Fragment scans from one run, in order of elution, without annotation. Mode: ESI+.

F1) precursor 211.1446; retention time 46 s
Product m/z   intensity
=======================
    56.9691           9
   128.9495          28
   194.1438          18
   211.1435         100

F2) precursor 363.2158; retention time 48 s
Product m/z   intensity
=======================
    59.0642           6
   281.1902          12
   297.1882          12
   363.2166         100

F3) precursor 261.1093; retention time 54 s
Product m/z   intensity
=======================
   113.0555           3
   114.0597           3
   179.0710           3
   198.9012           3
   198.9590           3
   200.9669           7
   201.9776           3
   243.1543           7
   261.1059          93
   261.1128         100

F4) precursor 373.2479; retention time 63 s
Product m/z   intensity
=======================
    88.1109          53
    88.1136          84
    88.1175          31
   286.1303          15
   286.1375          77
   286.1422          53
   286.1518          31
   373.2480         100
   373.2535         100

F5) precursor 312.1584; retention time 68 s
Product m/z   intensity
=======================
   183.1402          12
   199.0768          12
   227.0669          25
   227.0711          31
   245.2167          19
   263.2338          25
   295.2598          31
   312.1567         100

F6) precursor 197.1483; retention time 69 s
Product m/z   intensity
=======================
   113.0330          49
   152.9237          49
   152.9290          76
   155.0786         100
   155.0856          76
   155.1138          49

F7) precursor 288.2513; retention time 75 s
Product m/z   intensity
=======================
    59.0633          11
   159.1395          22
   271.2555          66
   271.2601         100
   271.2648          77
   271.2694          77
   271.2764          45
   288.2494          22

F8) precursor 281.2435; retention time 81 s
Product m/z   intensity
=======================
   149.0213          59
   149.0282          43
   150.0251          84
   150.0286          68
   150.0320          49
   151.0288         100
   207.0819          43
   207.0901          54
   207.0941          59
   281.2424          68

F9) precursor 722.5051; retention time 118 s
Product m/z   intensity
=======================
   450.3162           3
   463.5624           3
   637.7158           3
   640.9167           3
   648.7274           3
   660.7299           3
   660.8461           3
   660.9042           3
   660.9442           3
   670.8062           3
   705.4801           6
   722.4990         100
   722.5103          76

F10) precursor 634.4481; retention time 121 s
Product m/z   intensity
=======================
   289.2480           3
   464.9331           3
   516.1837           3
   528.9282           3
   530.7787           3
   530.8732           3
   549.1771           3
   550.1808           3
   572.1021           3
   572.3758           3
   572.8390           3
   573.9453           3
   574.2331           3
   617.4152           5
   632.5042           6
   634.4457          54
   634.4529         100

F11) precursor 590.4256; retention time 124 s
Product m/z   intensity
=======================
    88.1122           3
   468.8067           3
   487.1418           3
   573.3997           6
   590.4271         100
   590.4340          51

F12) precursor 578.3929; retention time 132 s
Product m/z   intensity
=======================
   184.0747           9
   520.2978          19
   520.3107          19
   520.3235          71
   520.3397          95
   520.3461         100
   520.3558          62
   578.3849          57
   578.3951          71

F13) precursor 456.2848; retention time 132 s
Product m/z   intensity
=======================
    59.0623          10
    59.0667          16
    59.0721           5
    74.1067           5
    84.0800           5
   132.1348           5
   157.1249           5
   175.1362           5
   233.1152           5
   270.2398           5
   324.0383           5
   368.0315           5
   374.7816           5
   375.2056           5
   398.2367          16
   442.6837           5
   456.2797         100
   456.2888          69

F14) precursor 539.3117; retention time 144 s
Product m/z   intensity
=======================
   522.1523          10
   522.4299          10
   539.3053          55
   539.3118         100

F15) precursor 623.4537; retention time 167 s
Product m/z   intensity
=======================
   133.0914          10
   614.9420          20
   623.4501         100
   623.4572         100

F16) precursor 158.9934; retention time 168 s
Product m/z   intensity
=======================
    54.9851           3
    54.9945           6
    81.0756           6
    95.0830           6
    98.9727          45
    98.9770         100
    99.0754           3
   158.9916          28
   158.9951          19

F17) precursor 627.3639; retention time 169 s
Product m/z   intensity
=======================
   226.7989           5
   281.0482           5
   542.7034           5
   545.3167           5
   548.7468           5
   565.1381           5
   565.3027           5
   565.8068           5
   567.7610           5
   627.3552          61
   627.3658         100

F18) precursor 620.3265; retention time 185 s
Product m/z   intensity
=======================
   104.1020           4
   522.3489           4
   532.0552           4
   536.5164           4
   560.2980           4
   620.3251         100
   620.3356          69

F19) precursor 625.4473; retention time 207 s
Product m/z   intensity
=======================
   221.0731           6
   508.3867          11
   608.2087          11
   625.4483         100

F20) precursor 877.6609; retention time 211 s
Product m/z   intensity
=======================
   482.0853           4
   541.5753           4
   785.6627           4
   815.5003           4
   815.6415           4
   815.7990           4
   816.5457           4
   817.1029           4
   818.1372           4
   877.6597         100

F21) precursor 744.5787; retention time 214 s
Product m/z   intensity
=======================
   263.1399           2
   353.2236           2
   644.0906           2
   656.8865           2
   744.5790         100

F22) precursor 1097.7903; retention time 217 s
Product m/z   intensity
=======================
  1097.6031          10
  1097.7341          15
  1097.7483          60
  1097.7576          25
  1097.7716         100
  1097.7810          65
  1097.7904          55
  1097.8091          65
  1097.8325          35
  1097.8466          15
  1097.8700          10
  1097.9589          10
  1098.0947           5
  1098.2024           5
  1098.2726           5

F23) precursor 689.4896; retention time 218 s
Product m/z   intensity
=======================
   177.1141           5
   689.4919         100
   689.4993          62

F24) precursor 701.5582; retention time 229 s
Product m/z   intensity
=======================
   107.9646           5
   178.1122           5
   597.1965           5
   639.4948           5
   684.3670          11
   701.5573         100
   701.5648          61

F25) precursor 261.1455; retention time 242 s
Product m/z   intensity
=======================
   109.1009          14
   135.1203          14
   139.0357          14
   140.0087          14
   142.0978          14
   144.9193          14
   149.0215          14
   157.0238          14
   173.1355          14
   187.1236          14
   200.9734          28
   201.0435          14
   201.0735          14
   201.9781          14
   205.0964          14
   209.2347          14
   216.8628          14
   261.1453         100

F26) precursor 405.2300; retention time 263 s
Product m/z   intensity
=======================
    59.0623           5
   323.2170          45
   323.2374          15
   364.2409          10
   388.1868          10
   405.2282         100
   405.2339          55

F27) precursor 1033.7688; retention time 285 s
Product m/z   intensity
=======================
   802.6659           5
   910.0255           5
   911.8037           5
   913.0328           5
   921.6127           5
   929.9139           5
   971.6388           5
  1030.5431           5
  1033.7660          88
  1033.7750          66
  1033.7841         100

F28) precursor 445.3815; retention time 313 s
Product m/z   intensity
=======================
    59.0633         100
   341.0123          65
   429.0815          65

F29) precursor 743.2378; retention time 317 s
Product m/z   intensity
=======================
    59.0621          11
   619.7620           3
   743.2337          78
   743.2414         100

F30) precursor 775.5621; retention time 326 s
Product m/z   intensity
=======================
   753.3718           8
   757.5231          29
   757.5348          62
   757.5504          71
   757.5581          75
   757.5698         100
   757.5814          21
   757.5892          29
   757.5970          20
   775.5601          57
   775.5719          49

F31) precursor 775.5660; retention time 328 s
Product m/z   intensity
=======================
   184.0703           8
   757.5380          35
   757.5458          61
   757.5574         100
   757.5730          46
   757.5924          19
   775.5712          62

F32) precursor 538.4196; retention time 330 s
Product m/z   intensity
=======================
   281.0553          13
   282.0439          13
   283.0509          13
   521.1390          13
   538.4165          83
   538.4264         100

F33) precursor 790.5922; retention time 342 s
Product m/z   intensity
=======================
   756.5479          14
   772.5221          14
   772.5339          35
   772.5417          35
   772.5574          42
   790.5887          94
   790.6006         100

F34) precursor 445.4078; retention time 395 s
Product m/z   intensity
=======================
    59.0619          30
    59.0662          50
   185.1144          30
   186.1231          30
   428.3705          70
   428.3763          40
   428.3851         100
   429.0901          40
   445.4067          50
   445.4126          70

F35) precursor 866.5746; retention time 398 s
Product m/z   intensity
=======================
   184.0724           5
   419.2551           5
   750.8687           5
   752.8445           5
   755.7626           5
   760.7543           5
   760.9608           5
   832.5824          11
   848.5991           5
   849.0478           5
   860.2372           5
   866.5684         100
   866.5767          83

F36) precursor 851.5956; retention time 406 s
Product m/z   intensity
=======================
   833.5609          14
   833.5690          14
   833.5771          14
   833.5935          18
   851.5895          59
   851.5978         100

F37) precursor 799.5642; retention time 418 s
Product m/z   intensity
=======================
   497.3450           9
   781.5596          18
   796.8887           4
   799.5671         100
   799.5751          73

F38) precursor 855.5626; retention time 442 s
Product m/z   intensity
=======================
   184.0703           2
   778.5340           5
   778.5498          10
   795.5103           5
   855.5612          63
   855.5695         100

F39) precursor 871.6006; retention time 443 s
Product m/z   intensity
=======================
   164.9883           5
   810.4111           5
   811.8920           5
   871.5913          80
   871.6038         100

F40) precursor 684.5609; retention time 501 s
Product m/z   intensity
=======================
   667.5208          10
   684.5513         100
   684.5587          55

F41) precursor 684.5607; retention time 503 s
Product m/z   intensity
=======================
   267.0047           5
   667.5622          10
   684.5600         100

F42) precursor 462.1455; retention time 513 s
Product m/z   intensity
=======================
   341.0153          25
   429.0761          31
   429.0820          31
   429.0908          43
   429.0966          31
   445.1062          50
   445.1151          99
   445.1301          81
   445.1360          56
   445.1420          37
   462.1438         100

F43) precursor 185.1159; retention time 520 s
Product m/z   intensity
=======================
    55.0584           5
    84.0824          10
    85.0895          10
   126.0937          10
   169.0879           5
   170.0888           5
   170.1128           5
   185.1130         100

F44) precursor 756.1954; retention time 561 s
Product m/z   intensity
=======================
    88.1085          50
   107.9590          50
   184.0731         100
   721.3964          50
   729.5708          50
   730.5710          50
   730.6092          50
   732.5659          50

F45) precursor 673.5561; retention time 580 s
Product m/z   intensity
=======================
    59.0616          11
    59.0724           5
   140.0005           5
   419.1826           5
   550.8197           5
   620.6868           5
   629.1636           5
   633.5480           5
   673.5569         100

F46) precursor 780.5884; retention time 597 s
Product m/z   intensity
=======================
   753.6207          15
   754.6063          15
   766.5686          19
   766.5764          22
   766.5921          19
   775.5844           9
   776.5920          22
   780.5778         100
   780.5897          75

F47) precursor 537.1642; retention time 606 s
Product m/z   intensity
=======================
    73.0525           4
   221.0904           7
   281.0531          11
   282.0489           7
   504.1085          11
   520.1300          11
   520.1429          18
   520.1687          11
   537.1616          96
   537.1682         100

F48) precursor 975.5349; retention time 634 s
Product m/z   intensity
=======================
   915.5205          19
   945.5167          27
   954.0598          19
   975.5241          92
   975.5329         100

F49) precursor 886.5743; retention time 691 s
Product m/z   intensity
=======================
   184.0767           3
   842.5400          10
   842.5523          13
   842.5687          10
   886.5643          42
   886.5727         100
   886.5811          42

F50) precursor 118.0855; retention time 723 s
Product m/z   intensity
=======================
    58.0676           6
    59.0721          12
    72.0810           6
    76.0803           6
    86.0922           6
    86.0974          29
    86.1000          20
    86.1053           9
   101.1166           6
   118.0861         100
   118.0892          56

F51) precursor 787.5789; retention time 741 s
Product m/z   intensity
=======================
   184.0708           7
   726.3146           7
   727.4117           7
   735.6583           7
   743.8011           7
   752.7599           7
   765.7357           7
   765.9194           7
   770.4777           7
   770.5836          14
   787.5685          57
   787.5804         100

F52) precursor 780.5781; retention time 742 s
Product m/z   intensity
=======================
    59.0621           5
   639.5526          10
   780.5781         100

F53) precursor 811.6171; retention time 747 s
Product m/z   intensity
=======================
   753.5388          14
   753.5543          11
   753.5659          20
   796.6144          14
   811.6106          97
   811.6227         100

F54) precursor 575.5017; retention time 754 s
Product m/z   intensity
=======================
    59.0579           4
    59.0687           8
   428.3242           4
   575.4931         100
   575.4999          64
   575.5067          77

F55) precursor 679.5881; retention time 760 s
Product m/z   intensity
=======================
    59.0622           9
   601.5162          14
   679.5883         100

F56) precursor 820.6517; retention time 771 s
Product m/z   intensity
=======================
   762.5710          29
   762.5788          35
   762.5944         100
   762.6100          59
   762.6178          41
   820.6595          96

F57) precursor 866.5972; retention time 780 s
Product m/z   intensity
=======================
   184.0820           5
   784.5961          10
   836.6061          10
   866.5924         100
   866.6007          90

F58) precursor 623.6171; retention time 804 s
Product m/z   intensity
=======================
    59.0645          16
   623.6090          78
   623.6196         100

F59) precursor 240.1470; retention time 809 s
Product m/z   intensity
=======================
    84.0798          10
   127.0856          40
   127.0968          20
   180.9727          20
   180.9765          30
   198.0894          20
   198.1172          20
   198.9513          10
   199.0630          10
   199.1407          10
   205.1105          10
   212.0995          10
   222.0366          10
   222.1587          10
   223.1243          10
   240.1458         100

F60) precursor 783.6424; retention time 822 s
Product m/z   intensity
=======================
   724.5455          11
   765.6266          11
   765.6423          17
   773.6424          38
   783.6367         100
   783.6485          67

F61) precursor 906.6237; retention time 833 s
Product m/z   intensity
=======================
   821.6372          18
   906.6221         100
   906.6306          77

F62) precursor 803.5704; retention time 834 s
Product m/z   intensity
=======================
   803.5198          22
   803.5399          44
   803.5519          40
   803.5679          85
   803.5839          67
   803.5999         100
   803.6160          64
   803.6400          78
   803.6480          72
   803.6600          63
   803.6720          90
   803.6840          71
   803.7001          32

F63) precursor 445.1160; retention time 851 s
Product m/z   intensity
=======================
    59.0654          76
    59.0796          49
   185.1147          24
   340.9992          49
   428.3852          49
   429.0756          49
   429.0873          76
   445.1176         100

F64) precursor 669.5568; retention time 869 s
Product m/z   intensity
=======================
   369.3409          24
   369.3491          20
   369.3572          24
   669.5596         100

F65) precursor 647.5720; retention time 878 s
Product m/z   intensity
=======================
   279.2180           8
   367.3268           8
   369.3551          12
   647.5631          88
   647.5739         100

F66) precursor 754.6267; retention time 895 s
Product m/z   intensity
=======================
   672.6083          23
   672.6193          32
   672.6266          46
   672.6340          32
   672.6450          23
   754.6207         100
   754.6285          89

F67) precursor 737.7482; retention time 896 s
Product m/z   intensity
=======================
    88.1106          14
   737.7465         100
   737.7542          70

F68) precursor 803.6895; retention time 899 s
Product m/z   intensity
=======================
   413.2680          15
   785.6781          10
   803.6807          71
   803.6927         100

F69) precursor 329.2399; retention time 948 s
Product m/z   intensity
=======================
    98.9879          30
   174.9841          20
   174.9916          70
   250.9959          60
   252.9943          90
   252.9988          80
   253.0033          70
   329.2363         100

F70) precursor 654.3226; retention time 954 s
Product m/z   intensity
=======================
   637.2819          35
   637.2925          60
   637.3032          65
   637.3175          54
   654.3185          96
   654.3293         100

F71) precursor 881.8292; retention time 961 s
Product m/z   intensity
=======================
   881.5918          16
   881.6086          21
   881.7219          33
   881.7302          26
   881.7428          46
   881.7512          68
   881.7596         100
   881.7722          79
   881.7889          66
   881.8099          61
   881.8225          77
   881.8309          74
   881.8435          40
   881.8561          53
   881.8687          35
   881.8771          13

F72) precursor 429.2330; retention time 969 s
Product m/z   intensity
=======================
    59.0643          66
   173.0330          22
   371.1655          22
   429.2282         100

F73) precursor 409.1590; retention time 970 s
Product m/z   intensity
=======================
   268.9976          11
   351.1732          17
   409.1586         100

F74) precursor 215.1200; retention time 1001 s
Product m/z   intensity
=======================
    59.0622         100
    59.0698          67
    80.9458          33
    99.0824          16
   115.9204          16
   117.0733          16
   119.0846          16
   127.1080          33
   139.9183          33
   155.0401          33
   156.9476          51
   173.0964          51
   173.1262          67
   215.1206         100

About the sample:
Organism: Homo sapiens
Study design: Plasma lipidomics of women with cervical intraepithelial neoplasia grades 1 and 2/3, cervical cancer, and healthy controls. The study asks how plasma lipids change along progression from normal to precancer to cancer.
Preparation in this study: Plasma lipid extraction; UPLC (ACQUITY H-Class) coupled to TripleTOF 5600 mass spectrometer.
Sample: material: plasma; clinical group: healthy control
Study: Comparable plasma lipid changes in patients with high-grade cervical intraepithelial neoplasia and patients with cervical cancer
